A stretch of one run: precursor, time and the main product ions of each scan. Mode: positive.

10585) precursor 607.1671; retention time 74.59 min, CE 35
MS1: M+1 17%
strong (>30%): 271.1054 475.2273
medium (5-30%): 588.9052

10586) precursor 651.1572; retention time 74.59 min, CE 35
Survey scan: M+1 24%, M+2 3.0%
strong (>30%): 271.0945 272.1422 519.1508 520.2514
medium (5-30%): 565.1725
weak (<5%): 433.1849

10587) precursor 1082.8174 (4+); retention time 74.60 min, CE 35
strong (>30%): 916.9619 1247.6182 1304.8403
medium (5-30%): 414.3980 515.3776 670.3055 729.1862 851.1531 852.1544 857.1267 918.2551 989.4344 1012.4402 1040.5647 1064.6047 1124.6472 1184.0818 1203.4351 1207.2858 1238.9934 1249.3182 1252.6973 1271.1599 1313.2694 1333.8558 1515.4327 1561.4508 1569.4919

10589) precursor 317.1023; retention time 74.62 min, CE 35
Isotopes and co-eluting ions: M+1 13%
strong (>30%): 233.0291
medium (5-30%): 230.9845 232.1011

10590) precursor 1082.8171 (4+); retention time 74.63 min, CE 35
strong (>30%): 415.2944 917.0388 917.8927 1246.3560 1247.7028 1271.1556 1304.6958
medium (5-30%): 414.6725 786.1318 851.0470 852.1600 860.8273 948.3281 1025.7998 1034.7682 1040.9489 1064.4872 1151.2172 1228.0154 1247.1025 1248.4132 1272.1044 1305.9412 1313.5167 1377.0564 1421.7362 1645.0039 1735.4086

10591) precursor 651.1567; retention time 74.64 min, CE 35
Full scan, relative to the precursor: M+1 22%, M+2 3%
strong (>30%): 271.0620 272.0731 519.1859 520.1668
medium (5-30%): 565.1544
weak (<5%): 634.2543

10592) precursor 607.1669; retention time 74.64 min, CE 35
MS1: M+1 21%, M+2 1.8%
strong (>30%): 271.0844 475.1210
medium (5-30%): 403.2578 589.4227

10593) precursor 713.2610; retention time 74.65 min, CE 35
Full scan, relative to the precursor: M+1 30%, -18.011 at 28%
strong (>30%): 695.3443
medium (5-30%): 275.2413 293.2319 295.0983 301.2856 363.2856 415.1046 431.2322 443.0181 470.2297 505.5616 517.2874 531.2953 532.2084 539.3339 547.8231 551.4546 553.6661 566.4664 578.4143 614.0781 627.6522 635.8943 646.2497 654.5487 668.9931 694.4847 698.6104

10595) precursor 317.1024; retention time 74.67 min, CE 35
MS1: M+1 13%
strong (>30%): 233.0302
medium (5-30%): 231.0031 232.2427

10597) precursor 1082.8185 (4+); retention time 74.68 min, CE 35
strong (>30%): 917.1681 1247.5939 1304.7087
medium (5-30%): 413.9812 415.3682 515.3335 516.7463 587.4958 659.3837 736.0594 785.9611 852.0573 852.9547 860.0349 902.8682 917.9276 1034.0215 1064.2299 1125.3584 1207.0215 1246.7600 1248.2426 1305.3868 1333.8131 1417.5132 1627.4961 1769.3889 1836.1971

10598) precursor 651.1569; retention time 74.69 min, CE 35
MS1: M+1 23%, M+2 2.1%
strong (>30%): 271.0628 272.1245 519.1422 520.2540

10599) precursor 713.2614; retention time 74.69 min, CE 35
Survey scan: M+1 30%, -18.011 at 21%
strong (>30%): 627.6339 677.2073 695.3380 701.1132
medium (5-30%): 251.2466 269.3123 283.3221 289.8613 297.3223 330.8857 337.0670 439.4688 463.1029 471.7883 502.9632 506.3964 579.2089 609.4349 631.6257 675.6285 694.4776 696.3256

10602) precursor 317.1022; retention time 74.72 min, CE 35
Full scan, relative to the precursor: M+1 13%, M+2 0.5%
strong (>30%): 233.0416
medium (5-30%): 231.0178 232.2237

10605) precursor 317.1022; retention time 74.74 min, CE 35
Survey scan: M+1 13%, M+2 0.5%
strong (>30%): 233.0193
medium (5-30%): 231.0488 232.2413 234.0332

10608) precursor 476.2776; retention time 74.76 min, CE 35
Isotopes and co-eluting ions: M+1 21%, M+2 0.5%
strong (>30%): 335.3918 458.2481
medium (5-30%): 271.1226 272.0866 415.2414

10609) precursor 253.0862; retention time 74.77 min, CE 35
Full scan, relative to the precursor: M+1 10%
strong (>30%): 150.9394
medium (5-30%): 128.9822 197.0992 225.1025 238.1037
weak (<5%): 167.0187 235.2235

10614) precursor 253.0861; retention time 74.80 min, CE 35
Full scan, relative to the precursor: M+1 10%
strong (>30%): 151.0205
medium (5-30%): 128.9410 197.0578 225.1649 238.1459

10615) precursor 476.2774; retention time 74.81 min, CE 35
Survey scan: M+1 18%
strong (>30%): 335.3484 458.3043
medium (5-30%): 271.1427 272.1732 415.2454

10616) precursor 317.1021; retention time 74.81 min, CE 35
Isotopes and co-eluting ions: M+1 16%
strong (>30%): 233.0371
medium (5-30%): 231.0809 232.1071 234.0552

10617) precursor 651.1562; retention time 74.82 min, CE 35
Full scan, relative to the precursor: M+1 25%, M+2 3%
strong (>30%): 271.0673 519.1299
medium (5-30%): 565.2347
weak (<5%): 433.2197 475.1833

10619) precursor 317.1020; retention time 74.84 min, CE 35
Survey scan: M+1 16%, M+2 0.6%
strong (>30%): 233.0839
medium (5-30%): 231.1415 234.0271

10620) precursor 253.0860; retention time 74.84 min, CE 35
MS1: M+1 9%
strong (>30%): 151.0369
medium (5-30%): 128.9989 197.1252 225.1307 238.1193
weak (<5%): 185.0188

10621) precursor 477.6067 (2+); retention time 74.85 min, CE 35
strong (>30%): 335.2811 336.3066 459.2691
medium (5-30%): 244.1609 270.9741 271.8058 273.1210 325.1583 334.3428 340.3896 344.7357 381.0885 396.2291 417.4258 431.4992 441.2224 460.6292 463.1616 468.0083 669.0156
weak (<5%): 262.9292 333.3046 346.8704 350.3090 351.4796 365.4261 542.9901 667.2378

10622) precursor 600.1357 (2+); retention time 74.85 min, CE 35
strong (>30%): 457.0278

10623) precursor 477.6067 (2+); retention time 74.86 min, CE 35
strong (>30%): 335.3962
medium (5-30%): 201.0792 273.0709 287.1668 325.3981 336.2792 343.5856 347.4778 383.3867 426.5584 450.2440 459.4388 460.1606 463.2024 468.9406
weak (<5%): 334.2870 432.1335

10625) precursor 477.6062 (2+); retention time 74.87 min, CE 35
strong (>30%): 335.2863 459.4634
medium (5-30%): 208.9739 272.3123 273.1799 288.6530 334.1492 338.2047 341.0329 342.4671 344.2529 357.3539 361.5691 367.4816 369.0104 383.2800 390.5317 406.0226 415.3278 424.7346 426.2513 436.2898 446.4563 449.5192 458.7607 460.2357 463.1432 669.3414

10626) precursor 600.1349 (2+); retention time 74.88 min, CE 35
strong (>30%): 457.0870

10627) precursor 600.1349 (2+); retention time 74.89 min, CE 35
strong (>30%): 457.2625

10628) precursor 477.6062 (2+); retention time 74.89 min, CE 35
strong (>30%): 335.1024
medium (5-30%): 286.1284 296.2851 311.1573 326.2076 335.8744 337.5662 343.0760 383.4709 394.2676 426.3860 446.3733 459.3542 460.4395 463.2316
weak (<5%): 346.8142 349.3427 361.5070 374.0516 451.4307 469.1625

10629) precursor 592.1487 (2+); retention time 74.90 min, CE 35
strong (>30%): 449.2700
medium (5-30%): 457.7412 458.3924 459.2650

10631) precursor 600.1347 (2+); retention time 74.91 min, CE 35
strong (>30%): 457.0585

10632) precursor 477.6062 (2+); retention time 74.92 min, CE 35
strong (>30%): 335.2126 459.3617 463.0074
medium (5-30%): 141.0456 199.1429 209.0266 244.9422 264.9651 271.2360 286.0789 291.7898 313.1560 317.4396 326.0507 333.1798 336.4215 349.2490 355.3730 365.1875 380.7897 393.0268 399.5874 404.7059 426.3351 441.6273 460.1170 463.7815 468.3985

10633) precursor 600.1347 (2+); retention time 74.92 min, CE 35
strong (>30%): 457.2723

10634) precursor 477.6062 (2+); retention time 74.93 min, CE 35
strong (>30%): 335.3250 426.4847
medium (5-30%): 287.2120 288.1631 379.1137 439.9774 450.5638 460.3574 469.3162 479.2071 669.3128

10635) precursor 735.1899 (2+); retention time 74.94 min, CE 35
strong (>30%): 592.1310

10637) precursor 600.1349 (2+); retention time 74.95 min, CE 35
strong (>30%): 457.2598

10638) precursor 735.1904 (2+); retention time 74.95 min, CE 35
strong (>30%): 592.1663

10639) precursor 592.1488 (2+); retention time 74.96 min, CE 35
strong (>30%): 449.2314
medium (5-30%): 458.1564 459.2070

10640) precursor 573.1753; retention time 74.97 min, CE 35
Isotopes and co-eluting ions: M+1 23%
strong (>30%): 287.1116
medium (5-30%): 203.0045 371.1432 489.2336 555.3218

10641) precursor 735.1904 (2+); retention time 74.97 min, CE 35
strong (>30%): 592.1181

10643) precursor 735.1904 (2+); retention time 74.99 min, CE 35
strong (>30%): 592.1066

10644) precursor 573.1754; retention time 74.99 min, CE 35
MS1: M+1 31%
strong (>30%): 287.1209
medium (5-30%): 203.0256 371.2819 489.1628 555.1849

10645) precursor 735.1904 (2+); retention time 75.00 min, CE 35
strong (>30%): 592.1027

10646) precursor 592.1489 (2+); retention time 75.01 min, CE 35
strong (>30%): 449.2285
medium (5-30%): 457.9061 458.8315

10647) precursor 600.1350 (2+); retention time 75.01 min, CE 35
strong (>30%): 457.3234

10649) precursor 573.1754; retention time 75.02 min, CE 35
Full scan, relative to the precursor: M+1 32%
strong (>30%): 287.1436
medium (5-30%): 202.9977 371.2287 489.1794 555.2222

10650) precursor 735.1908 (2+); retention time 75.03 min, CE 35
strong (>30%): 592.0884

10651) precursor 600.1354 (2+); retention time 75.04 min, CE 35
strong (>30%): 457.3588

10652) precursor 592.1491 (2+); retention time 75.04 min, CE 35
strong (>30%): 449.3543
medium (5-30%): 457.7493 458.3881 459.2908

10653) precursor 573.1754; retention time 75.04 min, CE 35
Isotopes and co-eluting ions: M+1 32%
strong (>30%): 287.1334
medium (5-30%): 203.0354 288.1029 371.1884 489.1183 555.2774

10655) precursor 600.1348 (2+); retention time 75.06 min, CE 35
strong (>30%): 457.3670

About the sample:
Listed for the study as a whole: Petroselinum crispum, blank sample
Acquired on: LTQ-FT (Thermo Fisher Scientific)
Sample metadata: treatment: cultivation shelf grown, 34S labeled; cultivar: Paramount; organism: Petroselinum crispum; tissue: shoot
Data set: LC-MS analysis of parsley
Repository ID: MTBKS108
